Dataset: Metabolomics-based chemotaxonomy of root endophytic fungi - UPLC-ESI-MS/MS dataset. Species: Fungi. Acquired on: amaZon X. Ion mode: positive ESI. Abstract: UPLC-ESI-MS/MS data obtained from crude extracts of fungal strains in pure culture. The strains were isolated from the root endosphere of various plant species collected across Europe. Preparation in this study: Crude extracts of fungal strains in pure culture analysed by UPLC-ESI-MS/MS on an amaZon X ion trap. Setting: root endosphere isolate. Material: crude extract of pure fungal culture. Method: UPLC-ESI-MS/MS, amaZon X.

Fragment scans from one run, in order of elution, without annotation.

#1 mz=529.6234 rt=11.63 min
259.075 | 6
261.143 | 14
277.157 | 6
313.158 | 5
327.213 | 6
329.187 | 22
341.139 | 8
343.256 | 13
345.092 | 12
346.238 | 6
355.275 | 5
359.198 | 6
377.233 | 9
395.208 | 7
411.209 | 14
413.170 | 8
421.185 | 6
429.228 | 15
439.308 | 13
479.286 | 60
480.277 | 25
481.265 | 7
495.315 | 47
496.305 | 12
497.280 | 100
498.304 | 36
499.237 | 7
511.267 | 15

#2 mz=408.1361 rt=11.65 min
169.149 | 6
171.148 | 8
175.180 | 6
197.108 | 6
199.172 | 8
209.124 | 8
211.118 | 71
213.097 | 7
223.090 | 7
245.170 | 6
249.152 | 6
251.215 | 19
265.147 | 16
266.180 | 8
267.159 | 39
269.158 | 100
281.195 | 10
285.211 | 7
307.173 | 6
321.195 | 13
332.178 | 6
334.183 | 13
335.178 | 7
337.202 | 6
379.242 | 6
389.272 | 15
391.255 | 49
392.264 | 8

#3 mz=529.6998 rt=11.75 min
245.047 | 14
261.164 | 24
311.199 | 15
313.201 | 13
329.182 | 41
330.183 | 12
331.191 | 18
341.267 | 15
343.252 | 15
359.203 | 22
381.223 | 29
397.237 | 81
398.224 | 20
399.208 | 15
411.272 | 14
413.242 | 28
415.263 | 10
429.242 | 21
443.341 | 11
479.215 | 63
481.240 | 11
483.192 | 11
495.308 | 36
496.335 | 10
497.237 | 100
498.196 | 31
510.363 | 14
511.358 | 40

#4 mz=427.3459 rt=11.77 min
191.121 | 7
223.263 | 8
225.080 | 10
239.152 | 7
251.202 | 7
255.155 | 7
259.097 | 7
267.132 | 10
281.285 | 8
282.063 | 7
283.167 | 14
285.121 | 7
301.238 | 15
315.140 | 8
323.176 | 8
337.132 | 12
338.157 | 8
355.204 | 8
377.304 | 9
389.292 | 16
390.206 | 10
391.282 | 11
392.346 | 9
393.288 | 8
407.287 | 58
408.277 | 36
409.245 | 100
410.245 | 72

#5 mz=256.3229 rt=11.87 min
100.130 | 42
110.084 | 7
125.093 | 7
135.067 | 51
149.193 | 25
158.108 | 100
163.138 | 18
170.183 | 11
172.084 | 19
177.178 | 6
186.207 | 62
187.161 | 9
199.178 | 10
200.206 | 17
201.227 | 8
212.121 | 12
214.155 | 29
215.865 | 9
219.216 | 12
227.084 | 13
228.216 | 6
233.130 | 7
233.885 | 26
236.840 | 5
237.201 | 12
239.056 | 17
239.991 | 16
240.289 | 7

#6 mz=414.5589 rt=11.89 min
128.073 | 4
130.124 | 2
158.053 | 24
159.091 | 3
281.203 | 6
294.365 | 3
312.274 | 2
366.273 | 6
367.290 | 2
368.351 | 9
369.237 | 3
378.353 | 4
384.322 | 2
386.318 | 5
387.277 | 2
395.332 | 7
396.271 | 100
397.263 | 30

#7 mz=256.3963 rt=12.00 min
102.119 | 26
112.965 | 3
116.126 | 14
117.053 | 2
121.091 | 4
123.134 | 9
128.116 | 3
130.082 | 3
143.167 | 4
144.133 | 8
157.116 | 8
163.077 | 5
171.179 | 5
172.198 | 6
183.147 | 4
185.151 | 7
186.238 | 5
195.209 | 5
196.147 | 4
199.173 | 3
213.149 | 5
214.773 | 2
219.200 | 40
220.231 | 15
233.975 | 5
235.806 | 3
237.214 | 100
238.107 | 5

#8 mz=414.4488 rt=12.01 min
158.097 | 2
308.100 | 2
368.237 | 8
370.271 | 3
385.097 | 2
385.943 | 2
395.336 | 11
396.283 | 100
397.272 | 18

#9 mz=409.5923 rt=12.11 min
175.168 | 3
181.168 | 3
199.205 | 7
209.168 | 4
211.170 | 57
212.134 | 13
213.123 | 4
215.138 | 3
225.173 | 6
227.130 | 3
237.184 | 3
239.166 | 3
241.137 | 4
245.133 | 7
251.195 | 9
252.164 | 3
253.143 | 4
254.139 | 3
265.141 | 7
267.176 | 7
269.169 | 100
270.181 | 16
281.113 | 3
285.189 | 6
307.216 | 4
321.220 | 6
391.258 | 19
392.267 | 5

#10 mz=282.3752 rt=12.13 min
107.111 | 10
109.116 | 6
114.153 | 4
121.103 | 7
123.155 | 9
125.086 | 4
128.168 | 6
135.133 | 20
137.124 | 3
149.198 | 15
151.198 | 5
153.169 | 5
156.100 | 5
163.175 | 16
177.031 | 3
181.122 | 10
184.145 | 4
191.174 | 6
198.191 | 6
209.218 | 3
226.224 | 2
247.216 | 100
248.229 | 15
264.295 | 4
264.880 | 4
265.234 | 99
266.272 | 5

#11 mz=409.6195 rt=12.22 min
123.137 | 5
173.146 | 6
175.117 | 4
181.088 | 3
199.155 | 10
209.163 | 6
211.140 | 78
212.142 | 12
215.131 | 5
223.093 | 3
225.195 | 11
239.190 | 3
245.164 | 7
251.103 | 10
253.097 | 4
255.194 | 3
263.115 | 4
265.153 | 4
267.206 | 8
269.132 | 100
270.168 | 23
281.180 | 4
284.225 | 4
285.060 | 3
303.199 | 4
391.246 | 16
392.274 | 9
393.250 | 4

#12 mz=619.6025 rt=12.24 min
437.198 | 3
485.191 | 12
486.205 | 2
601.247 | 100
602.193 | 46
603.212 | 12
